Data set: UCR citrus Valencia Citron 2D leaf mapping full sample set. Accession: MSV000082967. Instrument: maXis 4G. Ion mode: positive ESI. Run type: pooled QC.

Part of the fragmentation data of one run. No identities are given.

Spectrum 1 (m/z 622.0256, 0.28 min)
strong (>30%): 622.030
medium (5-30%): 242.938 288.920 288.941 289.945 290.012 331.957 393.973 394.989 415.985 455.989 477.986 558.026
weak (<5%): 227.994 229.920 234.821 241.954 265.943 267.948 287.942 337.109 350.957 392.344 394.322 413.981 488.782 524.925 540.025

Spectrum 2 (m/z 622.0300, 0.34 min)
strong (>30%): 622.030
medium (5-30%): 168.004 207.970 227.927 229.923 248.918 268.922 327.872 338.209 346.750 373.970 413.980 477.991 478.902 540.016 614.553
weak (<5%): 154.048 242.943 246.916 288.934 289.942 291.948 352.947 391.978 393.969 416.954 433.975 501.751

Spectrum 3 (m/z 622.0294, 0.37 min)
strong (>30%): 622.030
medium (5-30%): 167.937 183.961 186.965 191.959 244.925 245.930 252.937 269.930 270.923 287.944 288.931 290.931 309.995 314.948 327.862 346.818 393.984 395.967 422.965 455.992 473.978 477.968 521.215 531.555 540.019 542.027 558.019

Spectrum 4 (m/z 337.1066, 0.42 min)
strong (>30%): 337.105
medium (5-30%): 182.084 233.958 253.952 263.924 264.970 265.900 266.018 280.092 290.874 292.871 293.882 298.982 302.941 303.693 306.954 316.867 317.031
weak (<5%): 126.986 318.130 331.938

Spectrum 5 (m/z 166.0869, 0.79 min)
strong (>30%): 120.084 166.084
medium (5-30%): 96.991 103.056 121.085 121.873 124.970 125.950 136.929 141.959 143.994 144.974 149.087 152.017
weak (<5%): 84.952

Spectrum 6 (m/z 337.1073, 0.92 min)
strong (>30%): 337.106
medium (5-30%): 84.045 200.998 267.922 277.014 277.154 277.909 290.938 293.089 295.012 296.074 297.048 297.857 311.964 312.889 319.889 331.005 332.865 335.173

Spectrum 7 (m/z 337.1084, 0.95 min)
strong (>30%): 337.104
medium (5-30%): 169.052 201.048 201.086 211.934 264.083 268.968 274.042 278.912 295.059 331.221 335.174
weak (<5%): 290.012 292.919 294.906

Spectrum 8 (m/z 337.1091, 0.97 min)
strong (>30%): 337.107
medium (5-30%): 291.022 291.840 297.986 329.197 334.088 335.172
weak (<5%): 125.094 311.300

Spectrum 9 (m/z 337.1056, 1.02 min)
strong (>30%): 337.105
medium (5-30%): 205.015 258.904 266.911 267.010 274.975 277.050 293.932 314.027
weak (<5%): 254.962 314.166 320.868 333.285

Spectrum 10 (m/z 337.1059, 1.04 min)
strong (>30%): 337.107
medium (5-30%): 99.079 130.999 194.979 210.019 219.016 275.003 309.912 329.896 335.162
weak (<5%): 222.033 314.144 319.280

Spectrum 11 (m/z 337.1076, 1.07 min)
strong (>30%): 337.108
medium (5-30%): 149.068 172.995 194.974 198.984 285.883 313.369 335.236
weak (<5%): 90.950 139.009 228.987 288.894 295.900 323.146 324.906

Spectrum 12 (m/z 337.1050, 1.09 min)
strong (>30%): 337.106
medium (5-30%): 86.992 107.072 159.011 186.046 205.090 209.113 238.958 258.891 271.106 291.883 295.058 298.896 309.126 309.864
weak (<5%): 272.976

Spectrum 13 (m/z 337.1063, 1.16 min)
strong (>30%): 337.108
medium (5-30%): 234.088 241.059 268.934 270.187 274.885 291.017 293.920 306.075 311.102 333.966
weak (<5%): 211.007 299.077 305.950 306.941 323.956 331.221 335.180 335.221

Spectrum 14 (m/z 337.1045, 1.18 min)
strong (>30%): 337.108
medium (5-30%): 135.008 146.902 163.002 164.905 194.966 201.954 218.912 291.816 292.931 293.917 304.083

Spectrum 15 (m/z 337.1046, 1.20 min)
strong (>30%): 337.103
medium (5-30%): 161.132 163.077 176.951 204.942 269.947 276.068 279.895 296.025 299.996 310.143 311.891 335.166
weak (<5%): 255.886 318.915

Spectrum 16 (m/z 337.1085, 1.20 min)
strong (>30%): 337.106
medium (5-30%): 225.977 242.002 256.992 295.886
weak (<5%): 177.167 262.837

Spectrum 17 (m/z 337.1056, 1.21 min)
strong (>30%): 337.108
medium (5-30%): 179.988 199.928 220.875 241.075 244.938 248.851 253.891 267.935 268.859 270.973 275.262 292.945 294.909 301.957 317.976 318.994 331.233 335.175
weak (<5%): 175.949 203.960 250.085 252.982 259.003 275.871 290.977 313.116 315.075

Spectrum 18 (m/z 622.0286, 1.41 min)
strong (>30%): 622.030
medium (5-30%): 196.977 245.934 247.912 248.919 269.934 284.938 287.946 289.951 342.788 351.958 393.952 455.980 475.989 477.992 493.457 531.260 558.026 562.265 577.741
weak (<5%): 225.934 324.986 333.945 395.960 526.838 539.999

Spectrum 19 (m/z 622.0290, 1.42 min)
strong (>30%): 622.030
medium (5-30%): 208.930 224.961 227.925 243.946 246.929 247.937 267.928 274.933 287.951 289.946 306.937 311.948 331.954 352.949 372.751 393.947 393.977 415.961 451.197 454.986 457.972 458.004 475.990 481.772 540.041 559.029 590.910

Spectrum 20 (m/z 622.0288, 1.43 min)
strong (>30%): 622.027
medium (5-30%): 105.874 227.928 397.962 419.765 511.919 526.870 540.005 558.024
weak (<5%): 143.999 162.973 229.961 250.916 254.926 287.947 290.931 315.338 335.935 351.959 371.925 374.949 408.895 427.997 429.710 475.986 524.726 526.927 579.033

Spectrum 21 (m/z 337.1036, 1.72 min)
strong (>30%): 337.104
medium (5-30%): 120.083 139.028 169.920 194.984 223.933 225.088 227.973 229.921 241.006 298.172 319.058 322.976 325.371 327.877 330.362 332.380

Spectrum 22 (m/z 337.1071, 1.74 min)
strong (>30%): 337.106
medium (5-30%): 110.974 116.971 190.937 212.001 250.930 252.973 267.909 272.866 286.896 290.880 291.018 292.896 312.923 321.878

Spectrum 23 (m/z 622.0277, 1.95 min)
strong (>30%): 622.031
medium (5-30%): 105.034 165.945 227.930 244.987 247.932 248.921 252.928 268.986 277.177 330.027 351.957 353.978 393.966 413.965 415.976 421.043 457.973 477.991 539.984
weak (<5%): 191.959 267.941 282.797 285.954 433.989 538.935

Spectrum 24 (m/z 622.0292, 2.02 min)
strong (>30%): 622.026
medium (5-30%): 164.989 166.957 188.973 202.936 205.924 210.920 227.018 267.941 274.929 309.969 327.809 330.796 336.954 370.964 393.971 413.010 456.988 457.989 469.398 477.971 491.151 550.767 558.025
weak (<5%): 269.937 477.027

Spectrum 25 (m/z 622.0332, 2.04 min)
strong (>30%): 622.032
medium (5-30%): 245.942 274.945 287.953 294.959 307.948 311.954 332.381 354.836 356.224 413.974 436.772 476.003 493.721 511.119 558.018 596.988
weak (<5%): 225.921 226.915 255.009 285.943 331.962 347.971 352.938 456.044 477.982 540.011 540.994

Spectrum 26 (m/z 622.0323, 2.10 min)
strong (>30%): 622.032
medium (5-30%): 227.844 243.943 245.934 246.934 248.994 263.979 269.936 287.949 289.942 310.786 331.920 352.943 353.964 370.951 391.966 393.978 455.989 516.320 539.985 540.024 559.026
weak (<5%): 247.940 349.966 457.818 601.736

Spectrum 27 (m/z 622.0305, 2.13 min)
strong (>30%): 622.025
medium (5-30%): 210.923 233.042 247.942 287.940 372.421 476.963 540.023 544.278 565.793 618.541
weak (<5%): 246.061 379.988 390.983 445.943 565.923 594.169 602.015 603.699 619.703

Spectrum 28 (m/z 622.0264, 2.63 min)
strong (>30%): 622.031
medium (5-30%): 191.104 191.971 233.898 245.942 267.944 393.952 411.979 469.830 487.863 540.004 592.655
weak (<5%): 212.911 214.019 229.907 269.938 292.918 331.959 351.961 364.756 409.831 413.975 463.780 485.353 511.727 541.464 575.145 577.200

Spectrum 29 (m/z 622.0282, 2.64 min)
strong (>30%): 622.034
medium (5-30%): 106.909 147.954 232.928 245.932 252.937 309.951 329.960 348.305 354.942 414.912 476.018 477.996 540.015 541.014 546.088 602.027
weak (<5%): 170.973 183.957 247.906 269.925 289.918 290.945 494.359 540.837 574.328 575.784 620.473

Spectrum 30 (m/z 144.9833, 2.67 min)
strong (>30%): 121.967 144.986
medium (5-30%): 103.953 122.022 123.966 127.112 131.960 133.949

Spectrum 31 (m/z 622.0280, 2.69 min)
strong (>30%): 622.030
medium (5-30%): 223.933 225.970 232.922 311.948 333.045 413.981 449.824 457.001 475.999 539.999 550.870
weak (<5%): 125.991 225.941 271.928 455.967 456.000 521.859

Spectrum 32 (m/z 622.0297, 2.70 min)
strong (>30%): 622.028
medium (5-30%): 188.979 235.017 246.919 248.915 261.019 274.942 294.961 319.188 411.983 504.606 506.008 540.012
weak (<5%): 228.847 245.918 247.933 250.904 288.948 352.933 375.865 384.858 415.967 452.383 620.026

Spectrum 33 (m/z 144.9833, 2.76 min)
strong (>30%): 121.967 131.965 144.985
medium (5-30%): 118.950 122.052 122.969 123.964 128.067

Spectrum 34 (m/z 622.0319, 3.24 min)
strong (>30%): 622.031
medium (5-30%): 185.955 206.961 212.919 286.960 353.948 401.968 413.981 427.790 478.001 478.873 498.415 522.881 540.000 556.466 558.035
weak (<5%): 146.968 237.124 266.934 279.876 329.927 333.944 337.093 414.977 431.869 466.824 469.045 498.258

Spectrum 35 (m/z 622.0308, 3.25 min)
strong (>30%): 622.026
medium (5-30%): 165.932 182.971 206.897 229.929 244.925 245.937 268.931 271.936 274.931 275.044 288.956 288.986 289.126 354.954 361.022 388.030 393.950 394.940 412.908 434.094 435.983 465.005 540.007 540.202 541.000 572.326
weak (<5%): 576.714

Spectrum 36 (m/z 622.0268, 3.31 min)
strong (>30%): 622.032
medium (5-30%): 113.005 204.063 210.855 213.116 214.117 243.944 248.912 256.027 266.950 280.103 289.945 297.056 307.048 321.941 331.958 335.049 359.026 360.031 398.833 413.977 455.992 457.025 540.012 572.937 573.825 602.480 619.092

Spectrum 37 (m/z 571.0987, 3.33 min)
strong (>30%): 301.074
medium (5-30%): 293.016 295.014 302.076 303.068
weak (<5%): 279.096 301.005 301.028 344.998

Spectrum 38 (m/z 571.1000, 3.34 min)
strong (>30%): 301.076
medium (5-30%): 293.016 302.081
weak (<5%): 233.981 311.034 532.355

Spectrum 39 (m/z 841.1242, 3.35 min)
strong (>30%): 293.019 301.074
medium (5-30%): 140.017 302.073 303.079 571.114 674.999
weak (<5%): 280.101 292.974 295.006 296.019 335.046 364.780 598.063 678.840

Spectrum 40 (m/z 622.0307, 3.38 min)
strong (>30%): 622.035
medium (5-30%): 181.958 205.925 212.911 228.910 232.913 243.945 245.937 247.939 248.952 267.942 269.938 312.997 314.371 333.952 336.955 338.812 351.169 376.946 393.969 395.996 455.979 481.530 516.864
weak (<5%): 312.939 316.938 425.817 540.016

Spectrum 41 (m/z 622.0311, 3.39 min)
strong (>30%): 247.935 622.036
medium (5-30%): 243.929 243.997 289.948 310.954 332.937 349.021 393.986 413.903 415.973 435.875 448.790 455.987 475.997 477.995 495.996 512.185 516.791 538.012 540.010 593.149

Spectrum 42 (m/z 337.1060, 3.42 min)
strong (>30%): 337.107
medium (5-30%): 109.101 142.948 203.868 222.157 235.917 239.017 260.936 273.021 282.895 287.926 301.884 310.113 310.165 327.979 329.928
weak (<5%): 168.077 213.122 215.890 232.904 235.017 289.994 291.847 298.912 317.093 319.965 325.236 333.134

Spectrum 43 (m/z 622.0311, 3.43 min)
strong (>30%): 622.032
medium (5-30%): 185.981 191.956 212.908 227.936 245.939 246.921 258.926 266.950 309.946 318.850 329.365 376.250 383.331 390.906 395.979 399.486 414.995 475.993 494.014 496.227 514.734 529.953 534.901 539.974 540.016 544.443 558.064

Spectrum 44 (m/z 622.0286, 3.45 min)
strong (>30%): 622.031
medium (5-30%): 125.991 172.027 229.912 232.919 233.007 246.923 247.941 277.922 290.928 311.950 352.959 375.956 395.961 411.983 418.863 453.672 492.952 494.006 511.208 522.920 527.760 540.021
weak (<5%): 541.004 547.852

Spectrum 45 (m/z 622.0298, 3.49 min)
strong (>30%): 622.028
medium (5-30%): 186.964 229.954 245.943 248.936 266.931 269.935 287.963 392.029 422.852 455.987 477.991 496.366 540.021 558.024 559.331
weak (<5%): 413.962 446.807 456.979

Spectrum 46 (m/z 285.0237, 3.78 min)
strong (>30%): 156.013 285.023
medium (5-30%): 92.046 108.043 137.015 179.006 195.044 219.983 237.114 240.937 241.057 241.105 247.242 257.882 280.148 282.976
weak (<5%): 202.109 281.917

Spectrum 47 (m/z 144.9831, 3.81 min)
strong (>30%): 121.968 144.981
medium (5-30%): 111.000 122.019 123.967 127.002 131.962

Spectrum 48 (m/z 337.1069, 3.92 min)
strong (>30%): 337.106
medium (5-30%): 125.034 163.040 221.026 231.043 241.029 243.990 270.911 279.086 285.276 290.014 303.985 320.935 322.175 332.093 335.002
weak (<5%): 164.915 178.981 195.143 207.110 233.073 267.056 271.931 282.073 293.892 296.891 317.856 333.978

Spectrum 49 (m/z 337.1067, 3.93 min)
strong (>30%): 337.109
medium (5-30%): 213.978 220.010 234.976 236.935 240.016 240.152 258.114 263.219 267.957 290.916 298.959 303.198
weak (<5%): 151.099 178.168 219.041 269.999 293.009 333.096 334.076 335.029

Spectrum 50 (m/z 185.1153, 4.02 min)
strong (>30%): 185.115
medium (5-30%): 98.976 101.045 105.030 118.998 119.981 124.023 125.031 127.109 128.956 131.031 133.929 140.001 143.114 143.980 145.107 145.926 146.007 146.970 155.969 156.958 161.075 163.967 167.066 167.110 169.126 179.992 181.134

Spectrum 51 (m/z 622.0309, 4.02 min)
strong (>30%): 622.030
medium (5-30%): 140.067 245.935 249.899 269.932 274.143 285.968 286.884 304.015 351.956 353.958 366.809 373.964 415.974 438.801 475.984 477.997 484.785 540.012 571.122 619.184
weak (<5%): 248.916 448.826 455.147
